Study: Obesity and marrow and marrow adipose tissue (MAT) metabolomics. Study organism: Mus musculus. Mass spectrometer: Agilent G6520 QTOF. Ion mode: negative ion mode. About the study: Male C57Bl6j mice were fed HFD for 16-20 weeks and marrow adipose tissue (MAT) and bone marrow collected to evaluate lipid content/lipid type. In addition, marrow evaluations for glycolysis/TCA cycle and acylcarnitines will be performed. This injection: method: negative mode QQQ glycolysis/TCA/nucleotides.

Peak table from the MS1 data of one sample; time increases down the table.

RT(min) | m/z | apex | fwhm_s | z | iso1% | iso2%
29.53 | 241.220 | 9.6e2 | 42 | - | - | -
29.53 | 419.211 | 9.3e2 | 13 | - | - | -
29.55 | 285.105 | 8.9e2 | 14 | - | - | -
29.56 | 325.187 | 1.6e3 | 108 | - | - | -
29.56 | 473.268 | 1.2e3 | 20 | - | - | -
29.56 | 446.248 | 1.0e3 | 22 | - | - | -
29.56 | 699.357 | 8.3e2 | 6 | - | - | -
29.58 | 289.102 | 8.3e2 | 9 | - | - | -
29.60 | 331.920 | 8.6e2 | 9 | - | - | -
29.60 | 514.294 | 7.8e2 | 7 | - | - | -
29.61 | 253.219 | 8.6e2 | 47 | - | - | -
29.65 | 297.156 | 8.3e2 | 72 | - | - | -
29.65 | 235.924 | 7.8e2 | 59 | - | - | -
29.66 | 177.042 | 1.3e3 | 108 | - | - | -
29.66 | 474.255 | 8.7e2 | 14 | - | - | -
29.68 | 270.898 | 9.1e2 | 12 | - | - | -
29.68 | 250.049 | 8.7e2 | 15 | - | - | -
29.71 | 488.279 | 1.7e3 | 9 | - | - | -
29.71 | 699.365 | 8.9e2 | 15 | - | - | -
29.71 | 241.218 | 8.9e2 | 19 | - | - | -
29.71 | 422.234 | 7.9e2 | 9 | - | - | -
29.73 | 317.098 | 1.1e3 | 5 | - | - | -
29.73 | 259.819 | 7.6e2 | 42 | - | - | -
29.76 | 502.261 | 1.4e3 | 64 | - | - | -
29.78 | 517.277 | 1.4e3 | 4 | - | - | -
29.78 | 637.346 | 8.1e2 | 33 | - | - | -
29.80 | 276.053 | 1.8e3 | 151 | 1 | 23 | -
29.81 | 346.881 | 1.3e3 | 77 | - | - | -
29.81 | 291.105 | 8.8e2 | 17 | - | - | -
29.83 | 263.058 | 1.1e3 | 21 | - | - | -
29.83 | 415.181 | 8.9e2 | 27 | - | - | -
29.83 | 480.975 | 8.5e2 | 41 | - | - | -
29.83 | 661.376 | 8.3e2 | 73 | - | - | -
29.84 | 265.150 | 1.2e3 | 80 | - | - | -
29.84 | 195.035 | 1.0e3 | 78 | - | - | -
29.84 | 331.924 | 9.6e2 | 43 | - | - | -
29.84 | 329.928 | 9.5e2 | 42 | - | - | -
29.86 | 326.024 | 1.3e3 | 28 | - | - | -
29.86 | 250.046 | 9.4e2 | 6 | - | - | -
29.86 | 673.353 | 8.9e2 | 20 | - | - | -
29.86 | 299.820 | 8.7e2 | 5 | - | - | -
29.89 | 486.255 | 1.4e3 | 123 | - | - | -
29.89 | 418.239 | 7.7e2 | 11 | - | - | -
29.91 | 462.277 | 1.4e3 | 7 | - | - | -
29.91 | 517.282 | 1.3e3 | 84 | - | - | -
29.91 | 531.297 | 1.0e3 | 52 | - | - | -
29.93 | 347.090 | 1.6e3 | 10 | - | - | -
29.93 | 458.225 | 8.5e2 | 15 | - | - | -
29.93 | 360.146 | 7.9e2 | 31 | - | - | -
29.94 | 297.031 | 8.9e2 | 20 | - | - | -
29.94 | 291.101 | 7.9e2 | 38 | - | - | -
29.96 | 389.127 | 1.3e3 | 22 | - | - | -
29.98 | 194.910 | 1.4e3 | 52 | - | - | -
29.98 | 209.069 | 1.1e3 | 10 | - | - | -
29.98 | 285.100 | 1.1e3 | 19 | - | - | -
29.98 | 499.281 | 8.6e2 | 18 | - | - | -
29.99 | 288.068 | 1.1e3 | 8 | - | - | -
29.99 | 471.264 | 8.6e2 | 12 | - | - | -
29.99 | 494.975 | 8.2e2 | 24 | - | - | -
29.99 | 171.139 | 8.1e2 | 62 | - | - | -
29.99 | 474.246 | 8.1e2 | 17 | - | - | -
30.01 | 317.098 | 1.0e3 | 15 | - | - | -
30.03 | 338.900 | 1.1e3 | 65 | - | - | -
30.03 | 462.272 | 1.0e3 | 5 | - | - | -
30.04 | 341.036 | 1.3e3 | 187 | - | - | -
30.06 | 253.019 | 1.5e3 | 37 | - | - | -
30.06 | 297.826 | 1.0e3 | 69 | - | - | -
30.06 | 330.086 | 7.7e2 | 17 | - | - | -
30.06 | 500.267 | 7.6e2 | 8 | - | - | -
30.08 | 331.102 | 1.2e3 | 12 | - | - | -
30.08 | 241.220 | 9.9e2 | 34 | - | - | -
30.08 | 297.154 | 7.7e2 | 40 | - | - | -
30.09 | 356.997 | 1.1e3 | 36 | - | - | -
30.09 | 195.036 | 9.4e2 | 36 | - | - | -
30.09 | 346.100 | 8.6e2 | 37 | - | - | -
30.09 | 309.105 | 8.3e2 | 51 | - | - | -
30.09 | 545.291 | 7.7e2 | 41 | - | - | -
30.13 | 472.251 | 1.3e3 | 45 | - | - | -
30.13 | 275.109 | 9.7e2 | 35 | - | - | -
30.13 | 504.288 | 8.8e2 | 14 | - | - | -
30.14 | 212.932 | 1.4e3 | 133 | - | - | -
30.14 | 257.822 | 1.4e3 | 71 | - | - | -
30.14 | 447.276 | 8.8e2 | 11 | - | - | -
30.19 | 488.278 | 1.6e3 | 7 | - | - | -
30.21 | 447.268 | 9.0e2 | 9 | - | - | -
30.21 | 460.236 | 8.0e2 | 13 | - | - | -
30.23 | 430.978 | 1.5e3 | 181 | - | - | -
30.24 | 253.016 | 1.2e3 | 29 | - | - | -
30.26 | 212.935 | 1.1e3 | 10 | - | - | -
30.26 | 288.068 | 1.1e3 | 7 | - | - | -
30.26 | 697.353 | 9.3e2 | 105 | - | - | -
30.28 | 462.268 | 1.0e3 | 26 | - | - | -
30.28 | 199.807 | 9.6e2 | 27 | - | - | -
30.29 | 191.023 | 1.1e3 | 102 | - | - | -
30.29 | 513.293 | 1.1e3 | 7 | - | - | -
30.29 | 317.097 | 9.4e2 | 25 | - | - | -
30.29 | 285.101 | 9.1e2 | 26 | - | - | -
30.29 | 270.900 | 8.3e2 | 4 | - | - | -
30.31 | 331.106 | 1.3e3 | 19 | - | - | -
30.31 | 389.123 | 1.2e3 | 16 | - | - | -
30.33 | 198.957 | 1.2e3 | 37 | - | - | -
30.33 | 673.346 | 8.7e2 | 31 | - | - | -
30.34 | 530.307 | 9.6e2 | 17 | - | - | -
30.38 | 529.297 | 1.5e3 | 15 | - | - | -
30.38 | 180.992 | 1.2e3 | 60 | - | - | -
30.38 | 490.278 | 9.1e2 | 21 | - | - | -
30.38 | 474.253 | 8.5e2 | 32 | - | - | -
30.39 | 281.251 | 1.0e3 | 89 | - | - | -
30.39 | 275.107 | 9.1e2 | 14 | - | - | -
30.41 | 326.025 | 1.5e3 | 58 | - | - | -
30.41 | 289.099 | 7.6e2 | 6 | - | - | -
30.44 | 329.095 | 1.5e3 | 56 | - | - | -
30.44 | 259.924 | 1.3e3 | 134 | - | - | -
30.47 | 253.222 | 7.9e2 | 11 | - | - | -
30.47 | 294.893 | 7.8e2 | 54 | - | - | -
30.49 | 331.100 | 1.2e3 | 7 | - | - | -
30.49 | 331.925 | 8.9e2 | 33 | - | - | -
30.49 | 214.917 | 8.4e2 | 23 | - | - | -
30.51 | 480.973 | 7.9e2 | 57 | - | - | -
30.51 | 128.035 | 7.9e2 | 38 | - | - | -
30.52 | 250.985 | 1.5e3 | 10 | - | - | -
30.52 | 297.825 | 1.2e3 | 66 | - | - | -
30.52 | 449.293 | 8.5e2 | 34 | - | - | -
30.52 | 447.265 | 8.1e2 | 14 | - | - | -
30.54 | 499.276 | 9.0e2 | 38 | - | - | -
30.57 | 194.912 | 1.3e3 | 19 | - | - | -
30.57 | 293.893 | 1.1e3 | 55 | - | - | -
30.57 | 156.948 | 9.0e2 | 34 | - | - | -
30.59 | 338.903 | 9.2e2 | 13 | - | - | -
30.59 | 331.920 | 8.9e2 | 21 | - | - | -
30.59 | 530.311 | 8.8e2 | 17 | - | - | -
30.61 | 527.282 | 9.1e2 | 19 | - | - | -
30.64 | 331.104 | 1.4e3 | 9 | - | - | -
30.66 | 270.900 | 8.6e2 | 37 | - | - | -
30.67 | 263.058 | 1.1e3 | 54 | - | - | -
30.67 | 309.102 | 9.1e2 | 26 | - | - | -
30.67 | 504.288 | 8.6e2 | 10 | - | - | -
30.67 | 474.255 | 8.2e2 | 56 | - | - | -
30.69 | 356.999 | 1.2e3 | 38 | - | - | -
30.69 | 462.275 | 1.1e3 | 34 | - | - | -
30.69 | 673.354 | 8.5e2 | 23 | - | - | -
30.69 | 346.098 | 7.9e2 | 43 | - | - | -
30.71 | 250.981 | 1.3e3 | 12 | - | - | -
30.71 | 275.107 | 1.2e3 | 29 | - | - | -
30.71 | 155.949 | 9.7e2 | 7 | - | - | -
30.71 | 543.301 | 8.1e2 | 7 | - | - | -
30.71 | 490.281 | 8.1e2 | 10 | - | - | -
30.71 | 262.071 | 7.7e2 | 14 | - | - | -
30.72 | 472.252 | 1.2e3 | 53 | - | - | -
30.74 | 538.963 | 1.2e3 | 79 | - | - | -
30.76 | 502.262 | 1.0e3 | 93 | - | - | -
30.79 | 463.272 | 1.2e3 | 96 | - | - | -
30.81 | 622.330 | 1.0e3 | 90 | - | - | -
30.81 | 527.281 | 9.6e2 | 37 | - | - | -
30.81 | 442.871 | 8.7e2 | 173 | - | - | -
30.81 | 136.893 | 7.7e2 | 20 | - | - | -
30.81 | 471.254 | 7.6e2 | 14 | - | - | -
30.82 | 250.985 | 1.5e3 | 12 | - | - | -
30.82 | 325.185 | 1.2e3 | 35 | - | - | -
30.84 | 331.921 | 7.8e2 | 9 | - | - | -
30.86 | 199.808 | 8.9e2 | 16 | - | - | -
30.86 | 356.995 | 8.8e2 | 8 | - | - | -
30.86 | 390.132 | 7.9e2 | 30 | - | - | -
30.86 | 447.268 | 7.6e2 | 22 | - | - | -
30.89 | 370.873 | 1.2e3 | 66 | - | - | -
30.89 | 156.947 | 7.6e2 | 74 | - | - | -
30.91 | 253.022 | 1.3e3 | 35 | - | - | -
30.96 | 488.285 | 1.2e3 | 7 | - | - | -
30.96 | 280.986 | 1.1e3 | 40 | - | - | -
30.96 | 136.937 | 1.0e3 | 36 | - | - | -
30.97 | 250.982 | 1.5e3 | 14 | - | - | -
30.97 | 347.093 | 1.4e3 | 8 | - | - | -
30.99 | 285.101 | 1.0e3 | 45 | - | - | -
30.99 | 531.295 | 7.8e2 | 15 | - | - | -
31.01 | 338.898 | 9.7e2 | 18 | - | - | -
31.02 | 194.912 | 1.3e3 | 24 | - | - | -
31.02 | 326.028 | 1.2e3 | 8 | - | - | -
31.02 | 407.283 | 1.0e3 | 36 | - | - | -
31.02 | 297.030 | 9.3e2 | 19 | - | - | -
31.02 | 317.098 | 8.4e2 | 10 | - | - | -
31.02 | 446.240 | 8.2e2 | 14 | - | - | -
31.02 | 260.922 | 8.2e2 | 40 | - | - | -
31.04 | 530.309 | 9.6e2 | 39 | - | - | -
31.04 | 490.286 | 8.8e2 | 23 | - | - | -
31.04 | 415.180 | 7.7e2 | 53 | - | - | -
31.06 | 444.243 | 1.1e3 | 26 | - | - | -
31.06 | 505.286 | 7.6e2 | 24 | - | - | -
31.07 | 248.048 | 1.8e3 | 9 | - | - | -
31.07 | 309.104 | 8.3e2 | 45 | - | - | -
31.10 | 330.979 | 1.7e3 | 27 | - | - | -
31.10 | 317.093 | 1.0e3 | 33 | - | - | -
31.10 | 449.291 | 7.5e2 | 41 | - | - | -
31.14 | 433.300 | 1.2e3 | 14 | - | - | -
31.14 | 311.175 | 1.2e3 | 11 | - | - | -
31.14 | 390.131 | 8.4e2 | 19 | - | - | -
31.14 | 729.365 | 8.0e2 | 83 | - | - | -
31.15 | 194.909 | 1.8e3 | 52 | - | - | -
31.17 | 346.881 | 9.9e2 | 84 | - | - | -
31.17 | 317.095 | 8.6e2 | 43 | - | - | -
31.19 | 281.251 | 1.0e3 | 19 | - | - | -
31.19 | 445.235 | 7.8e2 | 19 | - | - | -
31.20 | 325.187 | 1.1e3 | 9 | - | - | -
31.22 | 347.090 | 1.5e3 | 28 | - | - | -
31.22 | 209.067 | 1.1e3 | 15 | - | - | -
31.22 | 331.099 | 1.1e3 | 6 | - | - | -
31.22 | 263.065 | 8.8e2 | 10 | - | - | -
31.22 | 297.035 | 7.7e2 | 8 | - | - | -
31.24 | 199.807 | 9.3e2 | 50 | - | - | -
31.24 | 177.040 | 8.7e2 | 10 | - | - | -
31.24 | 128.035 | 8.5e2 | 87 | - | - | -
31.25 | 394.976 | 8.2e2 | 34 | - | - | -
31.27 | 329.928 | 8.7e2 | 121 | - | - | -
31.30 | 444.241 | 1.1e3 | 7 | - | - | -
31.32 | 311.172 | 1.6e3 | 36 | - | - | -
31.32 | 253.019 | 1.2e3 | 16 | - | - | -
31.32 | 338.899 | 9.1e2 | 32 | - | - | -
31.32 | 462.267 | 8.0e2 | 14 | - | - | -
31.32 | 340.038 | 7.6e2 | 25 | - | - | -
31.34 | 265.150 | 1.2e3 | 85 | - | - | -
31.34 | 365.895 | 8.0e2 | 6 | - | - | -
31.35 | 486.253 | 1.1e3 | 51 | - | - | -
31.35 | 445.228 | 9.7e2 | 34 | - | - | -
31.37 | 275.108 | 9.9e2 | 13 | - | - | -
31.37 | 517.278 | 9.6e2 | 20 | - | - | -
31.37 | 293.181 | 8.1e2 | 75 | - | - | -
31.37 | 671.340 | 7.7e2 | 91 | - | - | -
31.39 | 257.823 | 1.6e3 | 86 | - | - | -
31.39 | 529.293 | 1.3e3 | 77 | - | - | -
31.39 | 293.180 | 9.0e2 | 10 | - | - | -
31.39 | 458.223 | 7.7e2 | 12 | - | - | -
31.40 | 263.059 | 1.1e3 | 30 | - | - | -
31.42 | 288.070 | 1.5e3 | 98 | - | - | -
31.42 | 488.281 | 1.4e3 | 73 | - | - | -
31.42 | 389.123 | 1.2e3 | 68 | - | - | -
31.42 | 673.353 | 7.7e2 | 55 | - | - | -
31.44 | 331.105 | 1.1e3 | 11 | - | - | -
31.44 | 325.183 | 1.1e3 | 12 | - | - | -
31.44 | 473.268 | 1.0e3 | 12 | - | - | -
31.47 | 250.985 | 1.5e3 | 25 | - | - | -
31.47 | 293.894 | 1.0e3 | 39 | - | - | -
31.47 | 472.249 | 1.0e3 | 81 | - | - | -
31.47 | 219.847 | 9.8e2 | 63 | - | - | -
31.47 | 365.033 | 8.5e2 | 83 | - | - | -
31.47 | 462.273 | 7.8e2 | 19 | - | - | -
31.49 | 347.093 | 1.4e3 | 7 | - | - | -
31.50 | 430.981 | 1.0e3 | 5 | - | - | -
31.52 | 623.326 | 1.1e3 | 62 | - | - | -
31.52 | 527.280 | 8.0e2 | 20 | - | - | -
31.54 | 380.982 | 1.6e3 | 23 | - | - | -
31.54 | 270.929 | 8.0e2 | 6 | - | - | -
31.57 | 329.096 | 1.4e3 | 67 | - | - | -
31.57 | 326.025 | 1.4e3 | 110 | - | - | -
31.57 | 250.044 | 1.1e3 | 7 | - | - | -
31.57 | 331.921 | 9.6e2 | 38 | - | - | -
31.57 | 275.110 | 8.9e2 | 11 | - | - | -
31.57 | 309.104 | 8.2e2 | 28 | - | - | -
31.57 | 171.140 | 8.0e2 | 58 | - | - | -
31.59 | 337.902 | 1.2e3 | 196 | - | - | -
31.59 | 191.024 | 9.4e2 | 15 | - | - | -
31.59 | 404.996 | 7.7e2 | 29 | - | - | -
31.62 | 280.989 | 8.1e2 | 6 | - | - | -
31.64 | 501.266 | 1.2e3 | 12 | - | - | -
31.65 | 253.019 | 1.3e3 | 22 | - | - | -
31.65 | 177.043 | 1.2e3 | 101 | - | - | -
31.65 | 290.908 | 1.2e3 | 14 | - | - | -
31.65 | 488.276 | 1.2e3 | 10 | - | - | -
31.65 | 285.103 | 1.1e3 | 31 | - | - | -
31.65 | 517.284 | 8.5e2 | 5 | - | - | -
31.65 | 265.152 | 8.0e2 | 19 | - | - | -
31.65 | 111.005 | 8.0e2 | 10 | - | - | -
31.67 | 347.091 | 1.6e3 | 95 | - | - | -
31.69 | 380.978 | 1.5e3 | 14 | - | - | -
31.69 | 195.036 | 1.1e3 | 84 | - | - | -
31.69 | 270.900 | 9.1e2 | 20 | - | - | -
31.69 | 250.050 | 9.0e2 | 12 | - | - | -
31.70 | 276.933 | 1.1e3 | 9 | - | - | -
31.70 | 198.957 | 1.0e3 | 85 | - | - | -
31.70 | 473.270 | 7.9e2 | 11 | - | - | -
31.72 | 263.058 | 1.2e3 | 32 | - | - | -
31.72 | 260.921 | 1.2e3 | 36 | - | - | -
31.72 | 275.107 | 9.6e2 | 13 | - | - | -
31.73 | 444.978 | 1.0e3 | 78 | - | - | -
31.73 | 331.925 | 1.0e3 | 12 | - | - | -
31.75 | 470.259 | 1.5e3 | 97 | - | - | -
31.75 | 332.920 | 1.5e3 | 119 | - | - | -
31.75 | 241.219 | 1.1e3 | 42 | - | - | -
31.75 | 272.888 | 8.0e2 | 36 | - | - | -
31.77 | 290.911 | 1.4e3 | 24 | - | - | -
31.78 | 293.178 | 7.9e2 | 5 | - | - | -
31.80 | 259.924 | 1.3e3 | 180 | - | - | -
31.80 | 297.031 | 1.1e3 | 59 | - | - | -
31.83 | 330.979 | 1.5e3 | 21 | - | - | -
31.83 | 331.102 | 1.2e3 | 37 | - | - | -
31.83 | 530.318 | 8.4e2 | 9 | - | - | -
31.85 | 433.298 | 1.2e3 | 77 | - | - | -
31.85 | 517.282 | 9.7e2 | 63 | - | - | -
31.87 | 501.271 | 1.4e3 | 23 | - | - | -
31.87 | 325.187 | 1.3e3 | 36 | - | - | -
31.87 | 444.245 | 1.1e3 | 63 | - | - | -
31.87 | 389.123 | 1.0e3 | 27 | - | - | -
31.90 | 517.276 | 8.7e2 | 24 | 1 | 50 | -
31.92 | 331.922 | 9.8e2 | 9 | - | - | -
31.93 | 513.297 | 1.2e3 | 99 | - | - | -
31.93 | 462.268 | 8.2e2 | 26 | - | - | -
31.95 | 262.072 | 7.9e2 | 45 | - | - | -
31.97 | 313.914 | 1.1e3 | 12 | - | - | -
31.98 | 194.910 | 1.6e3 | 42 | - | - | -
31.98 | 281.251 | 1.1e3 | 44 | - | - | -
31.98 | 304.067 | 1.0e3 | 53 | - | - | -
31.98 | 473.274 | 8.6e2 | 9 | - | - | -
31.98 | 291.102 | 7.8e2 | 49 | - | - | -
32.02 | 430.978 | 1.1e3 | 34 | - | - | -
32.02 | 338.903 | 9.2e2 | 7 | - | - | -
32.02 | 293.892 | 7.9e2 | 9 | - | - | -
32.03 | 275.110 | 1.1e3 | 13 | - | - | -
32.05 | 311.170 | 1.2e3 | 17 | - | - | -
32.05 | 635.357 | 9.2e2 | 16 | - | - | -
32.07 | 235.923 | 7.6e2 | 10 | - | - | -
32.08 | 463.270 | 8.2e2 | 46 | - | - | -
32.12 | 501.271 | 1.4e3 | 13 | - | - | -
32.13 | 275.106 | 9.0e2 | 7 | - | - | -
32.15 | 263.062 | 9.8e2 | 11 | - | - | -
32.15 | 531.296 | 7.9e2 | 48 | - | - | -
32.18 | 372.139 | 8.0e2 | 47 | - | - | -
32.20 | 331.923 | 1.0e3 | 23 | - | - | -
32.22 | 501.268 | 1.3e3 | 101 | - | - | -
32.22 | 486.255 | 1.1e3 | 83 | - | - | -
32.23 | 337.899 | 1.1e3 | 8 | - | - | -
32.23 | 293.181 | 8.8e2 | 62 | - | - | -
32.23 | 444.239 | 8.3e2 | 8 | - | - | -
32.27 | 473.268 | 8.2e2 | 15 | - | - | -
32.28 | 389.127 | 8.8e2 | 6 | - | - | -
32.28 | 265.153 | 7.8e2 | 7 | - | - | -
32.30 | 263.058 | 1.1e3 | 11 | - | - | -
32.30 | 259.926 | 1.1e3 | 16 | - | - | -
32.32 | 199.807 | 1.2e3 | 115 | - | - | -
32.33 | 330.980 | 1.5e3 | 21 | - | - | -
32.33 | 444.981 | 9.2e2 | 22 | - | - | -
32.33 | 517.275 | 7.8e2 | 8 | - | - | -
32.35 | 488.284 | 1.2e3 | 28 | - | - | -
32.35 | 241.219 | 1.0e3 | 33 | - | - | -
32.35 | 253.015 | 8.9e2 | 10 | - | - | -
32.37 | 331.103 | 1.1e3 | 31 | - | - | -
32.37 | 502.262 | 1.1e3 | 40 | - | - | -
32.37 | 250.042 | 9.4e2 | 7 | - | - | -
32.37 | 394.981 | 8.1e2 | 47 | - | - | -
32.40 | 284.271 | 1.7e3 | 27 | - | - | -
32.40 | 529.289 | 1.1e3 | 7 | - | - | -
32.40 | 275.110 | 9.9e2 | 5 | - | - | -
32.41 | 265.150 | 1.0e3 | 68 | - | - | -
32.43 | 285.101 | 1.2e3 | 27 | - | - | -
32.45 | 250.984 | 1.3e3 | 41 | - | - | -
32.46 | 444.976 | 7.9e2 | 24 | - | - | -
32.48 | 330.975 | 1.6e3 | 14 | - | - | -
32.48 | 338.900 | 9.4e2 | 39 | - | - | -
32.48 | 473.272 | 7.5e2 | 11 | - | - | -
32.50 | 276.936 | 1.3e3 | 31 | - | - | -
32.50 | 177.041 | 1.1e3 | 7 | - | - | -
32.51 | 171.139 | 8.8e2 | 10 | - | - | -
32.51 | 272.888 | 8.2e2 | 33 | - | - | -
32.53 | 317.099 | 9.3e2 | 10 | - | - | -
32.53 | 281.253 | 8.1e2 | 27 | - | - | -
32.53 | 472.245 | 8.0e2 | 6 | - | - | -
32.55 | 297.036 | 9.2e2 | 12 | - | - | -
32.55 | 164.838 | 8.7e2 | 105 | - | - | -
32.58 | 313.909 | 1.1e3 | 5 | - | - | -
32.58 | 297.031 | 1.0e3 | 20 | - | - | -
32.58 | 365.890 | 8.7e2 | 8 | - | - | -
32.60 | 260.922 | 8.2e2 | 44 | - | - | -
32.61 | 370.872 | 9.5e2 | 83 | - | - | -
32.63 | 529.294 | 1.2e3 | 28 | - | - | -
32.63 | 276.937 | 8.4e2 | 10 | - | - | -
32.65 | 311.911 | 1.6e3 | 141 | - | - | -
32.65 | 250.043 | 1.3e3 | 21 | - | - | -
32.65 | 241.222 | 8.6e2 | 9 | - | - | -
32.65 | 474.247 | 8.2e2 | 9 | - | - | -
32.66 | 253.022 | 1.3e3 | 38 | - | - | -
32.68 | 257.926 | 1.2e3 | 10 | - | - | -
32.68 | 219.847 | 7.8e2 | 69 | - | - | -
32.70 | 325.187 | 1.2e3 | 68 | - | - | -
32.70 | 275.110 | 9.8e2 | 25 | - | - | -
32.70 | 430.980 | 9.4e2 | 18 | - | - | -
32.70 | 444.247 | 8.7e2 | 21 | - | - | -
32.71 | 365.892 | 1.0e3 | 6 | - | - | -
32.73 | 489.280 | 1.5e3 | 96 | - | - | -
32.73 | 290.912 | 1.2e3 | 13 | - | - | -
32.80 | 276.934 | 9.7e2 | 56 | - | - | -
32.81 | 330.978 | 1.6e3 | 59 | - | - | -
32.81 | 263.060 | 1.3e3 | 27 | - | - | -
32.81 | 180.992 | 1.0e3 | 66 | - | - | -
32.83 | 348.095 | 8.3e2 | 8 | - | - | -
32.83 | 291.103 | 8.0e2 | 8 | - | - | -
32.85 | 331.103 | 1.0e3 | 7 | - | - | -
32.85 | 346.880 | 8.7e2 | 62 | - | - | -
32.86 | 380.979 | 1.7e3 | 174 | - | - | -
32.86 | 335.910 | 9.2e2 | 17 | - | - | -
32.88 | 341.034 | 9.3e2 | 10 | - | - | -
32.91 | 195.037 | 9.6e2 | 31 | - | - | -
32.91 | 331.924 | 9.4e2 | 46 | - | - | -
32.91 | 281.254 | 9.0e2 | 10 | - | - | -
